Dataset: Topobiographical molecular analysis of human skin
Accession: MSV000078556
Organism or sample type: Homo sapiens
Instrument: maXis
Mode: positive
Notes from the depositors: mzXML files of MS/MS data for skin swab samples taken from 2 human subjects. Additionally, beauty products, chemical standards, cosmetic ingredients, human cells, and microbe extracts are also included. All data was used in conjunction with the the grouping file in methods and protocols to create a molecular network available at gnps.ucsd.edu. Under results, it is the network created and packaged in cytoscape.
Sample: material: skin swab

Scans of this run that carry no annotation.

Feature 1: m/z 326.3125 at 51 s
#m/z (Th);abundance
285.2763;1000
303.2862;369
286.2809;263
267.2668;127
287.2807;98
268.2736;80
304.2886;80
127.1498;71
265.2562;67
113.1307;55
139.1129;53
103.0753;51
304.9172;51
115.0845;49
249.2503;49
123.1174;47
193.1902;47
171.1356;45
95.0852;41
199.1754;41
226.2591;41
145.1176;39
201.1867;39
283.2633;39
285.2046;39
247.2342;37
215.2008;31
109.1009;29

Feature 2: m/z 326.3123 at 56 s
#m/z (Th);abundance
285.2780;1000
286.2806;510
303.2879;281
267.2639;244
109.1005;135
304.2898;113
103.0734;108
247.2382;96
171.1361;94
127.1498;91
153.1238;81
193.1967;81
285.3375;76
173.1499;74
95.0844;67
215.1310;67
287.2890;67
149.1278;59
268.2691;59
89.0578;57
187.1607;57
283.2738;54
131.1010;52
139.1051;52
192.1646;52
135.1104;49
249.2524;49
307.1465;49
97.0985;47
133.0844;47
244.2379;47
265.2399;47
123.1169;44
137.1295;39
117.0865;37

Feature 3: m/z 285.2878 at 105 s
#m/z (Th);abundance
187.1688;1000
145.1236;817
103.0735;633
163.1464;600
265.2529;583
125.0935;533
268.2620;517
109.0999;483
127.1072;433
104.0804;400
149.1327;383
115.0710;367
157.1602;367
177.1642;367
186.1600;367
93.0702;350
123.1166;350
167.1491;350
131.1026;333
139.1098;333
219.1828;333
283.1587;333
121.1032;317
144.1230;317
156.0853;317
159.1376;317
178.1694;317
201.1868;283
205.1956;283
215.2014;250
247.2367;250
188.1738;217
209.1945;217

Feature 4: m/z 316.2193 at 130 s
#m/z (Th);abundance
171.0986;1000
149.0585;126
128.1066;69
102.0902;64
123.1117;38
104.0662;35
243.2074;35
296.0122;35
172.1075;34
184.9953;34
207.0719;34
169.0875;32
123.1354;30
225.0882;29
171.2178;24

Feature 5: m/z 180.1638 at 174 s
#m/z (Th);abundance
107.0699;1000
163.1320;965
154.0751;659
126.0442;260
145.0176;197
164.1356;149
175.0637;138
119.0527;107
163.0278;103
101.0969;102
128.0576;98
141.0654;88
108.0763;84
113.0351;77
131.0367;77
157.0519;73
111.0135;71
129.0206;63
100.9911;59
108.9971;54
156.0905;52
169.0969;52
119.1098;48
160.0876;48
163.0773;48
101.0404;46
127.0447;46
98.9568;44
110.0490;44
129.0582;44
149.0491;44
165.1377;44
137.0495;42
153.0650;42
132.0614;40
142.9989;40

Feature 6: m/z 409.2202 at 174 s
#m/z (Th);abundance
247.0854;1000
265.0970;362
363.2025;203
131.0382;135
248.0865;120
149.0475;94
147.0323;81
113.0271;79
167.0592;79
129.0209;75
259.0632;75
364.2106;75
266.1016;73
201.0748;62
128.0101;60
176.0707;56
247.2553;51
288.1150;51
349.2258;51
235.0639;49
255.0818;49
256.0798;49
193.0756;47
350.2148;47
141.0466;45
157.0539;45
114.0335;43
130.0244;43
319.0868;43
111.0126;41
302.1155;41
185.1182;39
249.0771;36
365.2082;36
219.0886;30
237.1047;30

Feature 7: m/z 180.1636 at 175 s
#m/z (Th);abundance
163.1322;1000
107.0709;455
154.0741;400
126.0433;189
101.0957;173
145.0163;147
164.1357;129
128.0573;117
175.0612;107
153.0669;94
141.0658;86
163.0262;71
119.0544;66
131.0376;64
108.9982;53
157.0515;53
160.0967;48
113.0297;41
132.0624;41
164.0538;41
110.0521;40
146.0175;38
104.0305;33
100.9908;31
108.0714;31
111.0125;31
149.0482;31
129.0232;30
141.9565;30

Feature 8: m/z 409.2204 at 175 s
#m/z (Th);abundance
247.0836;1000
265.0955;418
363.2061;266
248.0879;257
131.0357;198
111.0131;167
193.0767;161
185.1158;155
113.0278;146
147.0328;108
157.0534;102
186.1252;87
249.0877;77
129.0222;71
175.0599;62
237.1053;62
364.1992;62
149.0473;59
219.0885;53
266.0995;40

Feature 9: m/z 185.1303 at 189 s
#m/z (Th);abundance
163.9388;1000
141.9623;562
99.0615;359
124.0749;344
126.9616;328
98.9844;313
163.1120;313
100.0633;297
117.9365;297
119.9595;297
127.0927;297
128.9508;297
178.9877;297
145.1032;281

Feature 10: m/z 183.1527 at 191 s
#m/z (Th);abundance
156.1387;1000
157.1420;241
164.1348;190
154.0875;149
143.9965;121
164.0125;121
165.1322;121
163.1099;115
141.9576;109
97.9668;92

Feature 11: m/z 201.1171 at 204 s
#m/z (Th);abundance
129.0542;1000
111.0444;836
101.0593;630
183.1015;143
137.1035;103
106.9943;99
155.1098;95
156.0011;92
102.0615;88
130.0608;88
176.9714;84
99.0815;81
147.0629;81
156.1153;81
112.0469;77
112.9533;77
123.0805;77
99.0399;73
109.0988;73
140.9615;73
143.8679;73
158.9646;73
165.0888;73
115.9772;70
143.9943;70
160.9667;70
159.9698;55

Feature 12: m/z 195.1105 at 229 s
#m/z (Th);abundance
105.0326;1000
106.0356;208
123.0429;195
177.0919;102
78.0175;92
117.0379;92
107.0396;89
124.0506;89
195.1121;89
104.9809;82
119.0554;68
122.9900;65
176.9720;65
179.1019;55

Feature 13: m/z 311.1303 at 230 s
#m/z (Th);abundance
223.0796;1000
232.0847;437
105.0324;263
179.0035;216
197.0125;177
269.0690;121
214.0761;110
225.0766;102
251.0618;97
160.9884;86
215.0214;60
211.9730;57
201.0356;53
216.0652;53
196.0592;51
211.0143;51
216.0232;49
283.0431;49
127.0064;46
238.0327;46
263.1138;46
123.0407;44
136.1176;44
209.0049;44
230.0942;44
236.0736;44
287.0812;44
301.0414;44
117.9970;42
240.2124;42
295.3322;42
161.9959;38
224.0801;38
229.0263;35
283.0719;33

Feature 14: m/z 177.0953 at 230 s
#m/z (Th);abundance
105.0330;1000
147.0322;456
106.0349;224
129.0200;164
123.0448;148
165.0420;140
156.0531;108
117.9323;96
163.1344;96
127.0019;84
130.0265;76
116.9979;60
170.0498;60

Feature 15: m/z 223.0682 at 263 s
#m/z (Th);abundance
207.0313;1000
209.0125;843
118.9949;542
133.0143;398
196.9783;337
101.9477;325
214.9825;301
107.9638;277
190.9976;277
104.9851;265
162.9756;241
173.0141;241
141.9641;229
192.9760;229
169.0391;217
219.0848;193

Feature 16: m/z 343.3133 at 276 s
#m/z (Th);abundance
240.2303;1000
105.0339;139
164.0790;135
163.0793;125
241.2384;112
133.0845;81
203.9315;68
307.2130;68
167.0696;64
341.2690;51

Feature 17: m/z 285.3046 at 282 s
#m/z (Th);abundance
258.8904;1000
106.0901;916
123.1158;916
150.1300;875
247.2458;833
133.0846;791
136.1154;791
271.0679;791
270.2796;750

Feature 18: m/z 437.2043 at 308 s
#m/z (Th);abundance
242.0557;1000
320.9396;1000
307.9977;958
430.2277;916
215.0262;875
281.1033;875
314.0565;875
114.0546;833
217.0836;833
346.8925;833
373.0246;833
131.9722;791

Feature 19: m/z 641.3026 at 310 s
#m/z (Th);abundance
434.1845;1000
434.6857;625
435.1859;402
300.1137;230
233.0746;221
161.0953;148
301.1162;115
367.1445;115
471.1655;91
438.1797;88
185.0038;79
379.1319;79
220.0670;76
236.1044;76
302.1051;76
336.0878;76
162.1012;73
439.1912;73
506.2095;73
245.0861;69
337.0945;69
153.0257;66
242.0706;66
367.6541;66
453.6564;66
578.0303;66
170.0302;63
193.0036;63
433.1194;63
525.1738;63
257.0281;60
301.0693;60
434.1005;60
435.6924;60
472.1948;60
119.0835;57

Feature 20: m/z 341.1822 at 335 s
#m/z (Th);abundance
191.1051;1000
325.1413;484
133.0632;250
192.1086;244
173.0959;231
135.0814;171
326.1501;165
91.0577;133
163.0721;133
341.1780;133
145.0628;120
105.0698;101
145.0994;101
107.0520;79
159.9641;79
136.0781;76
159.0828;76
209.1217;76
203.0295;70
148.0833;66
154.0799;66
157.0705;66
158.0688;66
128.0684;63
131.0499;63
147.0753;63
213.0949;63
298.0787;63
305.1048;63
306.1753;63
115.0547;60
117.0704;60
149.1012;60
155.0563;60
227.1093;60
323.1693;60

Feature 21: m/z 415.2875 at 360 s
#m/z (Th);abundance
168.0957;1000
196.0968;938
226.1068;554
310.1613;508
121.0312;369
275.8911;369
317.2249;354
331.2142;338
140.0354;323
221.1596;323
223.1005;323
369.9897;323
138.0899;308
220.0287;308
355.9416;308
234.8657;292
283.2073;292

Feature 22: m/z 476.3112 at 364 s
#m/z (Th);abundance
191.1064;1000
309.2050;460
135.0807;148
253.1411;148
192.1127;128
173.0945;95
310.2040;86
459.2748;81
323.1661;75
247.1728;70
203.2253;67
235.1154;67
155.0639;64
107.0482;61
128.0573;61
307.1645;61
324.1649;61
175.1099;59
415.8021;59
145.0628;56
146.9606;56
236.1381;56
169.9525;53
461.2980;53

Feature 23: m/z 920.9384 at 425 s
#m/z (Th);abundance
677.9696;1000
789.9856;720
790.9849;712
319.9378;568
565.9670;568
453.9455;356
340.9225;322
299.9277;305
657.9612;271
247.9297;263
545.9568;237
546.9570;229
566.9523;229
248.9134;203
256.9653;203
341.9366;203
381.9464;203
212.9114;195
740.7975;195
797.5538;195
843.5660;195
283.8761;186
167.9389;178
185.9509;178
154.9941;169
175.9906;169
358.9213;169
451.9516;169
453.9854;169
454.9393;169
768.9882;169
241.9561;161
309.1913;161
346.9620;161
562.8434;161
655.9779;161

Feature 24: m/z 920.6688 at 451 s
#m/z (Th);abundance
677.9807;1000
789.9916;823
247.9331;544
545.9578;532
565.9664;519
678.9847;468
454.9344;418
563.9703;392
229.9177;367
433.9446;367
250.9093;291
321.9298;291
453.9476;291
277.1738;279
299.9293;279
787.6154;279
107.9658;266
431.9516;266
516.0015;266
566.9796;266
575.9957;266
95.0089;253
249.9193;253
330.9562;253
359.0089;253
503.9377;253
809.0068;253
844.8102;253
245.9189;240
319.9267;240
566.9465;240
341.9282;228
440.0110;215
543.9561;215
790.9877;215
248.9205;203

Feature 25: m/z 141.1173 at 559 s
#m/z (Th);abundance
112.0866;1000
115.9607;192
98.0684;180
113.0948;135
116.9778;135
129.9632;135
124.0905;122

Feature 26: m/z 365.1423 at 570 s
#m/z (Th);abundance
363.2138;1000
151.0954;952
145.0292;659
347.2797;634
145.9596;537
129.9869;512
241.0422;512
282.9463;512
243.0992;488
294.9293;488
124.0861;464
227.9581;464
226.9508;439
184.8879;415
214.9643;415
348.2976;415
